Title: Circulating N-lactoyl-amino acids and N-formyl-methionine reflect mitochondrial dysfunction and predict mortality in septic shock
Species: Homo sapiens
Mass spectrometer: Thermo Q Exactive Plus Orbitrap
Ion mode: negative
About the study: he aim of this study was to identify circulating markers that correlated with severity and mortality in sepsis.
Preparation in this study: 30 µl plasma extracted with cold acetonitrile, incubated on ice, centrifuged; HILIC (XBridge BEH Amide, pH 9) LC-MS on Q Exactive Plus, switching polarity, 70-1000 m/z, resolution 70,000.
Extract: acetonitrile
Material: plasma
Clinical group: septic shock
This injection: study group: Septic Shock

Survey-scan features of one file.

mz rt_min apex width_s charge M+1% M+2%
554.346 1.73 2.4e6 6 1 30 5
328.162 1.74 1.5e6 7 2 32 -
87.009 1.76 6.0e6 5 - - -
453.177 1.82 4.9e6 6 1 23 5
141.092 1.82 2.6e6 18 - - -
411.203 1.82 2.2e6 7 1 24 -
114.020 1.82 2.2e6 7 1 5 -
90.019 1.84 2.6e6 12 - - -
157.051 1.84 1.6e6 19 - - -
416.157 1.86 3.1e6 15 1 19 4
498.290 1.86 2.6e6 9 1 32 3
390.077 1.86 1.7e6 12 1 17 3
87.009 1.90 7.6e6 6 - - -
205.044 1.90 6.8e6 15 1 10 4
468.188 1.90 2.7e6 8 1 22 5
168.981 1.90 1.5e6 12 - - -
309.089 1.92 3.0e6 18 1 16 -
155.002 1.94 3.4e6 13 1 3 4
115.040 1.96 1.0e7 14 1 6 1
165.056 1.98 2.1e7 5 - - -
159.103 1.98 9.1e6 7 - - -
151.040 1.98 2.0e6 5 - - -
115.076 2.00 2.1e6 14 1 7 -
80.917 2.08 1.7e6 5 - - -
147.045 2.08 1.5e6 15 1 10 -
165.056 2.10 3.0e7 14 1 10 1
159.103 2.10 1.0e7 13 1 10 1
151.040 2.10 3.0e6 15 1 9 -
78.919 2.14 2.6e6 6 - - -
433.087 2.16 2.6e7 12 1 20 98
80.917 2.18 3.0e6 11 - - -
121.029 2.18 1.5e6 16 - - -
78.919 2.20 2.6e6 8 - - -
177.128 2.22 3.3e6 27 1 14 -
353.161 2.24 1.5e8 27 1 20 3
151.051 2.24 4.4e6 12 1 7 -
211.072 2.24 2.3e6 12 1 21 -
267.124 2.25 1.5e6 19 1 17 -
107.050 2.25 1.5e6 17 - - -
707.329 2.27 2.0e7 26 1 40 11
101.025 2.31 1.8e6 17 1 5 -
663.223 2.31 1.5e6 13 1 37 13
723.324 2.33 1.8e6 14 1 41 12
101.061 2.33 1.6e6 76 - - -
204.067 2.37 5.3e6 18 1 12 -
131.071 2.39 1.8e7 18 1 7 1
180.013 2.41 4.1e6 19 - - -
309.055 2.41 3.1e6 18 1 14 5
141.019 2.54 1.4e6 7 1 6 -
165.042 2.54 1.4e6 11 1 7 -
236.093 2.56 6.9e6 11 1 11 -
87.009 2.56 3.9e6 4 - - -
319.140 2.56 2.9e6 23 1 17 -
328.162 2.56 1.3e6 35 2 36 -
206.082 2.58 3.5e6 10 1 12 -
285.207 2.58 2.1e6 13 1 16 -
367.140 2.58 1.7e6 25 1 18 9
389.091 2.58 1.5e6 10 1 18 -
192.067 2.58 1.5e6 11 - - -
469.172 2.58 1.4e6 18 1 27 -
283.192 2.58 1.4e6 16 1 18 -
90.019 2.60 7.8e6 4 - - -
288.620 2.60 2.8e6 7 2 34 -
305.161 2.60 2.0e6 13 1 14 -
139.007 2.60 1.5e6 8 1 4 -
149.028 2.62 3.4e6 12 1 5 5
325.050 2.62 2.5e6 19 1 15 6
230.013 2.62 1.9e6 13 1 8 4
169.027 2.62 1.5e6 8 1 6 31
317.124 2.62 1.4e6 13 1 14 -
189.113 2.62 1.3e6 12 1 8 -
87.009 2.64 5.1e7 5 1 4 1
369.156 2.64 3.0e7 31 1 19 3
90.019 2.64 1.6e7 4 - - -
73.030 2.64 7.2e6 11 1 3 -
448.307 2.64 4.8e6 13 1 29 5
115.040 2.64 4.6e6 11 1 6 -
331.176 2.64 3.2e6 14 1 18 2
97.030 2.64 2.8e6 7 1 6 -
193.072 2.64 2.4e6 11 1 8 -
71.014 2.64 2.3e6 11 1 5 -
245.093 2.66 1.2e8 20 1 14 1
491.194 2.66 1.2e7 11 1 29 5
133.051 2.66 4.5e6 14 1 7 -
87.009 2.69 5.6e7 9 1 4 1
90.019 2.69 1.6e7 5 - - -
194.046 2.71 7.7e6 26 1 10 -
615.256 2.71 2.9e6 16 1 36 11
90.019 2.73 1.6e7 6 - - -
308.071 2.77 6.1e6 27 1 13 5
269.151 2.77 2.4e6 33 1 16 -
99.009 2.79 3.5e6 12 - - -
221.067 2.79 1.9e6 13 - - -
117.056 2.85 3.9e7 22 1 6 1
90.019 2.87 1.4e7 14 - - -
178.051 2.89 3.0e7 6 - - -
87.009 2.93 4.1e7 8 - - -
246.044 3.01 1.3e7 13 1 9 4
147.066 3.01 2.8e6 18 - - -
170.997 3.01 1.7e6 12 - - -
161.046 3.01 1.4e6 36 1 7 -
390.147 3.05 5.3e6 11 1 21 3
131.071 3.07 6.0e6 22 - - -
141.017 3.11 3.1e6 32 1 5 -
178.051 3.19 5.0e7 18 - - -
191.020 3.19 3.0e6 25 1 6 -
92.928 3.19 2.6e6 4 - - -
129.019 3.19 2.5e6 19 1 7 -
170.997 3.19 2.1e6 16 - - -
135.031 3.20 1.1e7 9 1 5 -
94.925 3.20 2.7e6 6 - - -
188.035 3.22 6.6e7 8 1 11 1
144.045 3.22 1.4e7 8 1 9 -
177.023 3.22 5.5e6 22 1 10 5
243.062 3.22 1.9e6 9 1 11 -
238.049 3.22 1.5e6 8 - - -
178.051 3.24 6.9e7 5 1 10 -
279.039 3.24 1.7e7 8 1 11 34
214.028 3.24 2.2e6 9 1 10 35
134.061 3.24 2.1e6 10 - - -
112.052 3.26 5.0e7 10 1 4 -
366.103 3.26 2.3e6 17 1 23 47
245.093 3.30 1.2e7 12 - - -
193.062 3.30 7.7e6 9 1 10 -
217.027 3.30 6.4e6 10 1 11 33
353.161 3.30 3.5e6 10 1 19 -
372.113 3.30 3.3e6 5 1 17 28
311.071 3.30 2.3e6 12 1 12 -
371.094 3.30 1.7e6 13 1 20 -
182.028 3.30 1.5e6 13 1 9 8
270.044 3.30 1.5e6 12 1 13 -
368.127 3.32 6.6e7 26 1 17 -
404.103 3.32 5.0e7 12 1 17 32
255.135 3.32 1.3e7 17 1 14 1
148.028 3.32 8.1e6 8 1 5 34
324.100 3.32 7.4e6 9 1 16 2
360.077 3.32 5.1e6 9 1 17 31
385.151 3.32 2.4e6 12 1 22 -
363.077 3.32 2.1e6 10 1 13 29
249.088 3.32 1.7e6 15 1 14 -
181.051 3.34 3.4e8 12 1 10 1
199.038 3.34 1.2e7 8 1 6 31
327.100 3.34 6.6e6 21 1 16 2
135.045 3.34 5.9e6 12 1 8 -
163.040 3.34 5.8e6 12 1 10 -
94.925 3.34 3.7e6 26 - - -
134.037 3.34 1.4e6 12 1 11 -
164.058 3.36 3.3e6 8 1 8 -
281.055 3.42 2.0e7 9 1 10 33
157.037 3.46 4.8e6 8 1 5 -
305.055 3.48 1.6e6 9 1 13 30
117.056 3.57 4.7e6 23 - - -
176.039 3.59 3.7e6 26 - - -
190.055 3.59 1.7e6 24 - - -
370.132 3.59 1.4e6 26 - - -
180.053 3.61 3.0e6 8 - - -
243.135 3.61 2.8e6 6 1 10 -
135.066 3.61 1.9e6 9 - - -
171.043 3.61 1.8e6 7 1 5 37
385.151 3.61 1.6e6 7 1 22 -
241.120 3.63 3.8e7 6 1 12 1
252.088 3.63 5.4e6 6 1 12 -
263.628 3.63 1.9e6 5 2 31 -
263.104 3.67 1.3e8 5 1 14 1
145.062 3.67 5.4e6 6 1 6 10
168.030 3.67 2.6e6 6 1 5 -
299.080 3.67 2.5e6 6 1 15 31
138.002 3.69 1.1e7 6 1 5 5
166.018 3.69 6.0e6 8 1 4 4
196.029 3.69 3.0e6 7 - - -
75.009 3.69 1.8e6 18 - - -
128.035 3.69 1.5e6 8 - - -
311.071 3.71 1.9e8 7 1 14 4
182.028 3.71 1.5e8 6 1 9 4
103.040 3.71 4.5e7 3 1 4 1
124.991 3.71 4.2e7 6 1 2 4
106.059 3.71 2.3e7 7 1 4 -
218.092 3.71 1.0e7 6 1 7 -
215.073 3.71 1.0e7 6 1 10 -
222.077 3.71 8.2e6 6 1 13 -
89.025 3.71 7.4e6 15 1 4 -
347.048 3.71 4.5e6 7 - - -
327.072 3.71 3.7e6 6 1 18 -
181.020 3.71 3.5e6 5 - - -
92.035 3.71 2.9e6 15 - - -
255.160 3.71 2.9e6 6 1 13 -
221.111 3.71 2.3e6 5 - - -
217.096 3.71 2.2e6 5 - - -
102.020 3.71 2.1e6 10 - - -
214.077 3.71 2.1e6 5 - - -
349.044 3.71 1.7e6 7 - - -
180.013 3.71 1.6e6 5 - - -
152.002 3.71 1.5e6 6 - - -
101.025 3.73 2.9e7 5 1 5 -
234.081 3.73 4.9e6 6 1 11 4
195.033 3.73 3.9e6 7 1 7 4
247.100 3.73 3.5e6 7 1 9 -
159.030 3.73 3.0e6 5 - - -
151.026 3.73 3.0e6 9 1 6 -
300.040 3.73 2.4e6 7 - - -
437.069 3.73 2.0e6 5 1 17 -
250.118 3.73 1.5e6 7 - - -
103.040 3.75 3.8e7 5 1 5 1
239.040 3.75 2.3e6 6 1 6 -
260.096 3.75 1.5e6 8 1 13 -
421.126 3.75 1.3e6 7 1 23 -
321.156 3.77 1.4e6 6 1 14 -
194.046 3.79 6.5e7 6 1 9 -
345.156 3.79 1.1e7 6 1 18 3
92.928 3.79 6.5e6 14 - - -
294.056 3.79 5.0e6 6 1 12 -
94.925 3.79 4.6e6 14 - - -
253.145 3.79 3.9e6 6 1 16 -
100.004 3.79 3.6e6 6 - - -
355.061 3.79 3.4e6 6 1 14 -
230.023 3.79 2.4e6 5 1 11 36
217.108 3.79 2.2e6 6 1 10 -
216.981 3.81 2.5e6 6 - - -
113.024 3.81 1.5e6 13 1 8 -
136.040 3.81 1.3e6 6 - - -
134.895 3.83 6.4e6 10 - - -
197.046 3.83 2.3e6 6 1 8 -
136.892 3.83 2.0e6 10 - - -
336.073 3.85 5.2e6 6 1 17 -
262.039 3.85 4.5e6 7 1 10 4
246.992 3.85 2.7e6 7 1 9 -
307.119 3.85 2.6e6 6 1 17 -
623.344 3.85 2.1e6 6 1 33 -
175.025 3.85 1.8e6 15 - - -
225.025 3.85 1.7e6 10 - - -
471.142 3.85 1.4e6 6 1 24 -
193.035 3.85 1.4e6 6 - - -
269.067 3.87 3.9e6 6 1 12 -
343.067 3.87 1.9e6 13 1 15 -
509.276 3.87 1.7e6 6 1 34 -
332.154 3.89 1.9e6 6 1 17 -
117.056 3.91 2.9e6 6 1 5 -
133.051 3.91 2.4e6 7 1 6 -
241.145 3.91 1.7e6 5 1 15 -
129.019 3.95 2.8e6 7 1 5 -
191.020 3.95 1.3e6 10 1 6 -
160.062 3.97 3.7e6 6 - - -
131.071 3.99 2.8e6 6 1 6 -
141.017 4.01 3.8e6 19 1 5 -
520.140 4.03 1.8e6 6 1 24 -
300.040 4.03 1.8e6 6 1 9 5
203.083 4.05 1.5e7 6 1 11 -
165.019 4.05 1.7e6 6 - - -
188.057 4.07 3.8e6 7 1 8 -
443.156 4.07 1.7e6 5 1 26 -
155.010 4.07 1.6e6 7 1 10 -
111.020 4.07 1.5e6 7 - - -
277.074 4.09 8.2e6 7 1 8 2
349.017 4.09 5.5e6 6 1 12 10
276.077 4.09 2.0e6 8 - - -
131.035 4.09 1.7e6 6 1 7 -
87.045 4.09 1.6e6 6 - - -
89.025 4.11 1.4e9 5 1 4 1
164.072 4.11 6.0e7 6 1 10 -
215.033 4.11 1.3e7 8 1 6 34
147.045 4.11 1.4e6 7 - - -
190.052 4.13 2.5e7 9 1 3 1
186.046 4.13 2.4e7 9 1 9 25
275.114 4.13 1.8e6 6 - - -
269.088 4.13 1.5e6 7 - - -
193.062 4.13 1.4e6 10 - - -
92.035 4.15 2.4e8 8 1 0 1
187.042 4.15 9.7e7 9 1 6 1
103.040 4.15 8.4e7 3 1 8 14
221.012 4.15 7.2e6 8 1 6 3
189.056 4.15 5.8e6 9 - - -
87.009 4.15 4.9e6 5 - - -
179.056 4.15 4.2e6 8 1 8 -
279.099 4.15 2.3e6 6 - - -
160.040 4.15 2.1e6 17 - - -
224.022 4.15 1.5e6 9 - - -
204.030 4.15 1.4e6 14 - - -
115.020 4.15 1.4e6 13 - - -
89.025 4.17 1.5e9 6 1 3 1
201.038 4.17 3.2e6 10 1 12 -
71.014 4.17 2.0e6 9 - - -
539.250 4.17 1.3e6 6 1 33 -
201.058 4.19 1.1e7 9 1 7 7
87.009 4.19 4.3e6 8 - - -
200.061 4.19 2.6e6 9 - - -
293.034 4.21 4.5e6 7 - - -
189.041 4.24 1.9e7 6 1 7 1
287.058 4.24 2.0e6 5 1 9 -
130.087 4.26 2.6e7 7 - - -
133.051 4.26 1.8e6 6 - - -
73.030 4.26 1.8e6 7 1 4 -
130.051 4.30 1.1e7 5 1 5 -
775.847 4.30 9.9e6 7 1 19 4
811.824 4.30 6.9e6 10 1 19 34
88.041 4.30 2.7e6 6 - - -
304.123 4.30 2.6e6 6 1 15 3
835.868 4.30 1.8e6 7 1 22 -
271.155 4.30 1.7e6 6 1 18 -
119.035 4.34 1.2e7 11 1 4 1
243.062 4.34 9.7e6 7 1 10 1
372.076 4.34 2.4e6 6 1 16 -
218.103 4.38 1.3e7 6 1 9 1
183.016 4.38 4.2e6 7 1 6 -
312.109 4.38 2.3e6 6 1 16 -
146.046 4.40 2.6e6 6 1 6 -
149.046 4.42 3.4e6 8 1 5 -
216.088 4.42 1.9e6 10 1 9 5
147.066 4.42 1.8e6 7 1 7 -
286.039 4.42 1.5e6 7 1 11 -
130.087 4.44 1.0e7 7 1 7 -
160.062 4.50 1.2e7 6 1 6 -
249.079 4.50 3.2e6 6 1 8 -
151.061 4.52 1.2e7 7 1 6 1
137.036 4.52 1.1e7 6 1 7 -
256.060 4.52 6.1e6 7 1 8 30
187.038 4.52 5.1e6 6 1 6 32
548.169 4.52 3.4e6 7 1 28 6
93.046 4.52 3.2e6 7 1 6 -
311.116 4.52 3.0e6 5 1 11 -
260.024 4.52 1.5e6 8 1 10 4
144.067 4.54 9.9e6 6 1 7 -
75.009 4.54 3.3e6 4 1 4 -
130.051 4.54 2.4e6 6 1 5 -
116.035 4.54 2.0e6 7 1 5 -
148.044 4.56 9.1e6 8 - - -
258.075 4.56 2.1e6 6 1 9 34
144.030 4.58 9.5e6 7 1 6 1
119.035 4.58 7.9e6 6 1 5 -
126.020 4.58 5.4e6 8 1 5 -
327.066 4.58 3.6e6 6 1 13 4
129.019 4.62 1.5e7 7 1 5 1
147.030 4.62 1.5e7 7 1 5 1
307.084 4.62 3.1e6 6 1 11 2
85.030 4.62 1.5e6 7 1 4 -
335.079 4.64 1.8e6 7 1 12 -
176.093 4.66 2.3e6 6 1 6 -
182.032 4.76 5.7e7 7 1 6 1
327.066 4.76 1.1e7 7 1 14 4
356.099 4.76 7.6e6 7 1 16 2
139.026 4.76 7.4e6 7 1 4 1
198.023 4.76 3.9e6 7 1 9 4
96.021 4.76 1.5e6 7 - - -
199.098 4.76 1.4e6 7 1 10 -
180.067 4.78 4.7e7 7 1 10 -
165.005 4.78 8.2e6 7 1 6 1
217.083 4.78 5.3e6 7 1 8 -
654.161 4.80 1.7e6 5 1 33 6
509.127 4.80 1.6e6 5 1 21 -
683.194 4.80 1.4e6 5 1 29 6
89.025 4.82 2.5e7 9 - - -
675.166 4.84 2.2e6 8 1 32 8
326.088 4.86 9.2e7 7 1 15 2
653.185 4.86 2.4e7 6 1 32 8
199.969 4.86 8.9e6 8 1 3 9
150.056 4.86 2.6e6 7 - - -
197.082 4.86 2.5e6 7 1 10 -
116.072 4.88 2.8e7 6 1 5 -
128.035 4.90 7.5e7 7 1 6 1
146.046 4.90 1.0e7 8 1 6 1
451.103 4.90 3.9e6 5 1 20 4
124.007 4.92 9.7e6 14 - - -
105.019 4.96 3.7e6 4 - - -
128.072 5.01 4.4e6 6 1 7 -
245.043 5.01 2.8e6 7 1 7 31
261.029 5.01 2.3e6 8 - - -
264.088 5.01 2.0e6 5 - - -
245.140 5.01 1.8e6 7 1 13 -
169.062 5.01 1.5e6 8 - - -
114.056 5.03 6.9e7 6 1 5 -
105.019 5.03 8.7e6 8 1 3 -
141.017 5.03 7.4e6 73 1 5 -
284.078 5.03 5.6e6 7 1 17 -
187.072 5.03 5.1e6 6 1 9 4
243.124 5.03 4.3e6 7 1 14 -
287.052 5.03 3.2e6 6 1 12 -
241.108 5.03 2.4e6 8 1 14 -
196.059 5.03 2.0e6 6 - - -
144.030 5.03 1.4e6 15 - - -
276.091 5.03 1.4e6 6 1 11 -
92.035 5.05 2.1e7 5 - - -
294.120 5.05 1.5e7 6 1 11 -
280.086 5.05 1.2e7 6 1 11 4
300.140 5.05 8.1e6 6 1 5 -
308.099 5.05 4.8e6 8 1 14 -
177.041 5.05 4.2e6 13 1 7 -
175.072 5.05 4.0e6 6 1 7 -
171.078 5.05 3.1e6 6 - - -
351.141 5.05 2.7e6 6 1 14 -
314.119 5.05 2.7e6 8 1 6 -
199.098 5.05 2.5e6 6 1 13 -
360.131 5.05 2.3e6 8 1 21 -
175.025 5.05 2.2e6 19 1 8 -
203.067 5.05 2.0e6 6 - - -
132.067 5.05 1.9e6 5 - - -
239.060 5.05 1.8e6 6 - - -
366.151 5.05 1.6e6 7 1 12 -
95.014 5.05 1.6e6 3 - - -
111.020 5.05 1.6e6 7 - - -
296.135 5.05 1.6e6 5 - - -
215.033 5.07 1.2e8 14 1 7 33
